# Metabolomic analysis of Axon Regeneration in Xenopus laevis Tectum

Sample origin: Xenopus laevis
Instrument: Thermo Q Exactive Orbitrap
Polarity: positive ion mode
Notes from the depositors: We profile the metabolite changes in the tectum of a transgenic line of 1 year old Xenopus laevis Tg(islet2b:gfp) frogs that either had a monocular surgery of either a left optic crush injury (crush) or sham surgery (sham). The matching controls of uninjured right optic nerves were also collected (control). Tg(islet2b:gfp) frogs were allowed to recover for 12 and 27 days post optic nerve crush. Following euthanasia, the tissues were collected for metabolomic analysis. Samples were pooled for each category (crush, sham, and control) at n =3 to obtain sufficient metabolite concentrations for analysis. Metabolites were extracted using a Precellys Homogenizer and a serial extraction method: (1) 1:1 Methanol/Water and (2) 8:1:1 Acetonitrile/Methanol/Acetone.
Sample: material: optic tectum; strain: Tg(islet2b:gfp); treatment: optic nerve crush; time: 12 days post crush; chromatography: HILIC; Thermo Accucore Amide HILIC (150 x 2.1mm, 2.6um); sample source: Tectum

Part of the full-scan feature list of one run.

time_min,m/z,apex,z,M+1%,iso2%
0.90,615.3252,4.0e5,-,-,-
0.90,340.3199,3.7e5,-,-,-
0.90,301.0743,3.7e5,-,-,-
0.90,146.0185,3.6e5,-,-,-
0.90,160.1328,3.6e5,-,-,-
0.90,111.0917,3.6e5,-,-,-
0.90,371.0911,3.4e5,-,-,-
0.90,461.3471,3.4e5,-,-,-
0.90,356.3148,3.4e5,-,-,-
0.90,233.0779,3.3e5,-,-,-
0.90,680.4781,3.3e5,-,-,-
0.90,499.2207,3.3e5,-,-,-
0.90,153.1382,3.2e5,-,-,-
0.90,188.1640,3.2e5,-,-,-
0.90,477.3421,3.2e5,-,-,-
0.90,541.2604,3.0e5,-,-,-
0.90,371.2757,3.0e5,-,-,-
0.90,69.0453,3.0e5,-,-,-
0.90,729.4164,3.0e5,-,-,-
0.90,205.1905,2.9e5,-,-,-
0.90,589.2701,2.9e5,-,-,-
0.90,306.3055,2.8e5,-,-,-
0.90,90.9770,2.8e5,-,-,-
0.90,182.1899,2.8e5,-,-,-
0.90,698.5332,2.7e5,-,-,-
0.90,517.3696,2.6e5,-,-,-
0.90,140.0679,2.6e5,-,-,-
0.90,150.1274,2.5e5,-,-,-
0.90,108.0809,2.5e5,-,-,-
0.90,121.9743,2.5e5,-,-,-
0.90,545.2442,2.4e5,-,-,-
0.90,533.3433,2.3e5,-,-,-
0.90,114.1277,2.3e5,-,-,-
0.90,302.2833,2.3e5,-,-,-
0.90,405.2599,2.3e5,-,-,-
0.90,669.4163,2.2e5,1,44,-
0.90,763.3774,2.2e5,-,-,-
0.90,106.0652,2.2e5,-,-,-
0.90,439.2208,2.2e5,-,-,-
0.90,193.1808,2.1e5,-,-,-
0.90,659.3512,2.1e5,-,-,-
0.90,414.2139,2.1e5,-,-,-
0.90,313.1974,2.0e5,-,-,-
0.90,525.2865,2.0e5,-,-,-
0.90,577.3696,1.9e5,-,-,-
0.90,156.0417,1.9e5,-,-,-
0.90,272.2939,1.9e5,-,-,-
0.90,474.3469,1.9e5,-,-,-
0.90,500.2988,1.9e5,-,-,-
0.90,475.3017,1.8e5,-,-,-
0.90,215.1248,1.8e5,-,-,-
0.90,280.2991,1.8e5,-,-,-
0.90,102.0552,1.8e5,-,-,-
0.90,319.2815,1.7e5,-,-,-
0.90,686.3935,1.7e5,-,-,-
0.90,585.2866,1.6e5,-,-,-
0.90,773.4422,1.6e5,-,-,-
0.90,445.3337,1.6e5,-,-,-
0.90,169.1695,1.6e5,-,-,-
0.90,148.0964,1.6e5,-,-,-
0.90,561.3954,1.6e5,-,-,-
0.90,155.1539,1.5e5,-,-,-
0.90,391.1923,1.5e5,-,-,-
0.90,703.3774,1.5e5,-,-,-
0.90,262.1334,1.5e5,-,-,-
0.90,485.2440,1.5e5,-,-,-
0.90,228.1952,1.5e5,-,-,-
0.90,582.3673,1.4e5,-,-,-
0.90,459.3068,1.4e5,-,-,-
0.90,660.5844,1.4e5,-,-,-
0.90,357.2599,1.4e5,-,-,-
0.90,549.3380,1.4e5,-,-,-
0.90,322.1337,1.3e5,-,-,-
0.90,621.3954,1.3e5,-,-,-
0.90,276.2679,1.3e5,-,-,-
0.90,460.3313,1.3e5,-,-,-
0.90,547.3798,1.3e5,-,-,-
0.90,258.3057,1.3e5,-,-,-
0.90,226.9508,1.2e5,-,-,-
0.90,946.7739,1.2e5,-,-,-
0.90,315.3078,1.1e5,-,-,-
0.90,326.2526,1.1e5,-,-,-
0.90,340.2570,1.1e5,-,-,-
0.90,388.3924,1.0e5,-,-,-
0.90,747.4026,9.9e4,-,-,-
0.90,416.2838,9.9e4,-,-,-
0.90,389.2496,9.8e4,-,-,-
0.90,501.3746,9.8e4,-,-,-
0.94,465.2599,3.2e5,-,-,-
0.94,368.3511,2.4e5,-,-,-
0.94,172.1691,1.7e5,-,-,-
0.94,505.3121,1.5e5,-,-,-
0.95,321.1300,9.5e5,-,-,-
0.95,488.3564,9.4e5,1,27,-
0.95,132.1017,9.1e5,-,-,-
0.95,654.3958,8.7e5,1,31,25
0.95,522.3177,8.5e5,1,32,30
0.95,476.3050,8.2e5,1,31,-
0.95,664.4609,8.1e5,1,39,-
0.95,337.1452,8.1e5,1,19,-
